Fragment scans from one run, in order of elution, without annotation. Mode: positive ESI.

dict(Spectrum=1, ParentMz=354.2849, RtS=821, ms2=[
    (354.2837, 100),
    (337.2644, 4),
    (337.2212, 5),
    (319.2579, 2),
    (319.1897, 2),
    (294.0073, 4),
    (293.9207, 3),
    (293.0036, 3),
    (268.9951, 4),
    (233.9863, 5),
    (195.0356, 2),
    (175.1324, 26),
    (148.8881, 2),
    (103.0760, 40),
    (101.0956, 2),
    (100.1133, 4),
    (87.0455, 4),
    (59.0509, 10)
])

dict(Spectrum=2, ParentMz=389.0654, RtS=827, ms2=[
    (389.0650, 6),
    (371.0546, 19),
    (195.0363, 100),
    (134.9789, 4),
    (116.9683, 28)
])

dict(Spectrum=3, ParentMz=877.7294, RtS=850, ms2=[
    (877.7211, 100),
    (860.7717, 2),
    (692.6496, 9),
    (691.6422, 2),
    (690.6478, 2),
    (604.5359, 30),
    (603.5321, 15),
    (578.5197, 51),
    (577.5173, 28),
    (576.5068, 2)
])

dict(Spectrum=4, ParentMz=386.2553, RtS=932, ms2=[
    (386.2540, 100),
    (369.3905, 7),
    (369.3478, 5),
    (369.2727, 8),
    (369.1242, 32),
    (368.3361, 7),
    (351.2061, 6),
    (327.0765, 18),
    (325.9647, 7),
    (325.9032, 4),
    (323.9747, 9),
    (287.0287, 4),
    (281.9020, 5),
    (265.9534, 5),
    (238.9998, 17),
    (100.1134, 65),
    (83.0870, 6),
    (59.0630, 7)
])

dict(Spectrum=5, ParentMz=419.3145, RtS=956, ms2=[
    (419.3120, 100),
    (402.3456, 20),
    (384.3227, 14),
    (359.0287, 12),
    (358.9491, 23),
    (340.9405, 8),
    (314.9851, 92),
    (299.0104, 12),
    (298.9454, 8),
    (293.1783, 15),
    (275.1642, 21),
    (237.0791, 9),
    (217.0183, 8),
    (195.0355, 36),
    (149.0233, 93),
    (127.1483, 14),
    (85.1028, 13),
    (71.0874, 18)
])

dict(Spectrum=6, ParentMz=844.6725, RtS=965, ms2=[
    (844.6716, 100),
    (659.5928, 11),
    (573.4880, 2),
    (547.4694, 1),
    (184.0726, 11)
])

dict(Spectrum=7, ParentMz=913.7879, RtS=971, ms2=[
    (913.7898, 100),
    (853.8463, 2),
    (853.6751, 2),
    (851.5631, 4),
    (850.4955, 2),
    (836.5479, 2),
    (828.5447, 3),
    (826.5880, 3),
    (826.5602, 11),
    (809.9811, 2),
    (776.3986, 2),
    (765.9772, 1),
    (631.3605, 2),
    (630.3387, 3),
    (544.3125, 3),
    (543.3206, 4),
    (457.1892, 2),
    (59.0622, 6)
])

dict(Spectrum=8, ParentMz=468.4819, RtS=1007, ms2=[
    (468.4883, 100),
    (451.4595, 22),
    (451.3574, 3),
    (408.1772, 2),
    (397.4063, 5),
    (394.3994, 4),
    (380.3871, 45),
    (283.1765, 2)
])

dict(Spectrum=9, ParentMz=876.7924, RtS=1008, ms2=[
    (876.7935, 100),
    (859.7770, 3),
    (691.6470, 50),
    (690.6404, 8),
    (689.6396, 6),
    (605.5380, 4),
    (603.5310, 36),
    (577.5155, 61),
    (576.5103, 4),
    (575.4945, 3)
])

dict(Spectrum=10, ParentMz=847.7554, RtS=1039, ms2=[
    (847.7460, 36),
    (662.6136, 100),
    (661.6140, 9),
    (576.5038, 10),
    (575.5040, 4),
    (548.4733, 4)
])

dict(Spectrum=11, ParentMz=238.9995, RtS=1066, ms2=[
    (239.0001, 100),
    (197.0429, 12),
    (196.9551, 1),
    (196.0388, 5),
    (195.0350, 5),
    (180.9776, 14),
    (163.0755, 6),
    (152.8889, 2),
    (136.9309, 2),
    (118.9765, 1),
    (117.9728, 5),
    (116.9682, 19),
    (105.0330, 5),
    (100.9742, 1),
    (98.9769, 3),
    (88.9372, 1),
    (80.9473, 4),
    (59.0514, 2)
])

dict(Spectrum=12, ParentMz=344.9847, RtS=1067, ms2=[
    (344.9841, 79),
    (328.0771, 7),
    (263.0151, 5),
    (262.9820, 100),
    (199.0271, 5),
    (181.0147, 22),
    (180.9790, 6),
    (104.9925, 26)
])

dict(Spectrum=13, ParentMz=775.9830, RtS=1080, ms2=[
    (775.9851, 100),
    (767.4681, 12),
    (766.9601, 3),
    (715.8687, 1),
    (589.8365, 1),
    (586.8138, 1),
    (353.2149, 1),
    (265.1641, 1),
    (221.1392, 1),
    (219.1193, 1),
    (199.1236, 1),
    (178.1133, 1),
    (177.1114, 3),
    (175.0993, 1),
    (155.1034, 1),
    (133.0875, 5),
    (89.0608, 2),
    (87.0457, 1)
])

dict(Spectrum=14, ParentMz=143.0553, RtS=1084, ms2=[
    (126.0918, 31),
    (125.1018, 7),
    (110.0553, 7),
    (101.0755, 13),
    (101.0115, 78),
    (97.0728, 9),
    (95.0580, 12),
    (84.0787, 23),
    (84.0402, 9),
    (83.9995, 11),
    (83.0553, 31),
    (83.0010, 100),
    (59.0635, 7),
    (55.0572, 10)
])

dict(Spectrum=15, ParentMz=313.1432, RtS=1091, ms2=[
    (313.1418, 27),
    (296.2252, 9),
    (296.1925, 4),
    (294.9046, 4),
    (252.9828, 4),
    (234.8897, 5),
    (205.0851, 30),
    (149.0234, 100),
    (119.0904, 15),
    (118.0864, 18),
    (91.0554, 82),
    (59.0629, 5)
])

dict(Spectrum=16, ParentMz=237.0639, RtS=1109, ms2=[
    (195.0353, 100),
    (159.0317, 5),
    (158.9964, 9),
    (134.9787, 11),
    (116.9679, 99),
    (114.9512, 4),
    (98.9758, 14),
    (88.9374, 6)
])

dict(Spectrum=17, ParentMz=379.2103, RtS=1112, ms2=[
    (319.0016, 8),
    (318.9590, 6),
    (275.0121, 7),
    (258.9636, 39),
    (257.9676, 6),
    (257.0008, 12),
    (256.9647, 28),
    (232.9643, 7),
    (216.9487, 5),
    (214.9536, 100),
    (196.9429, 13),
    (172.9431, 7),
    (154.9330, 11),
    (149.0234, 5)
])

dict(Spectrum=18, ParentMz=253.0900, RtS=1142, ms2=[
    (253.0872, 11),
    (195.0354, 100),
    (134.9783, 6),
    (116.9678, 69),
    (59.0626, 40)
])

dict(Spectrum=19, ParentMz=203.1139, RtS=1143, ms2=[
    (186.1152, 8),
    (185.0938, 18),
    (173.1046, 7),
    (168.1072, 9),
    (167.0818, 21),
    (162.0036, 9),
    (161.0618, 14),
    (159.0899, 8),
    (155.0834, 16),
    (143.0554, 67),
    (143.0179, 39),
    (125.0693, 7),
    (119.0206, 8),
    (111.0056, 18),
    (101.0088, 87),
    (96.0694, 9),
    (95.0630, 8),
    (82.9990, 100)
])

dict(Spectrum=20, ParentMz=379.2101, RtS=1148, ms2=[
    (318.9977, 8),
    (280.0949, 5),
    (275.0106, 8),
    (258.9625, 32),
    (257.9678, 4),
    (256.9990, 14),
    (256.9639, 28),
    (232.9660, 6),
    (214.9534, 100),
    (196.9433, 12),
    (172.9441, 5),
    (154.9322, 11),
    (149.0227, 6)
])

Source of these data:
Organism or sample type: Mus musculus
Method: QTOF positive mode
Genotype: db/+ heterozygote
Material: sciatic nerve
Time: 36 weeks of age
Treatment: control diet
Strain: BL6 (C57BL/6J)
Title: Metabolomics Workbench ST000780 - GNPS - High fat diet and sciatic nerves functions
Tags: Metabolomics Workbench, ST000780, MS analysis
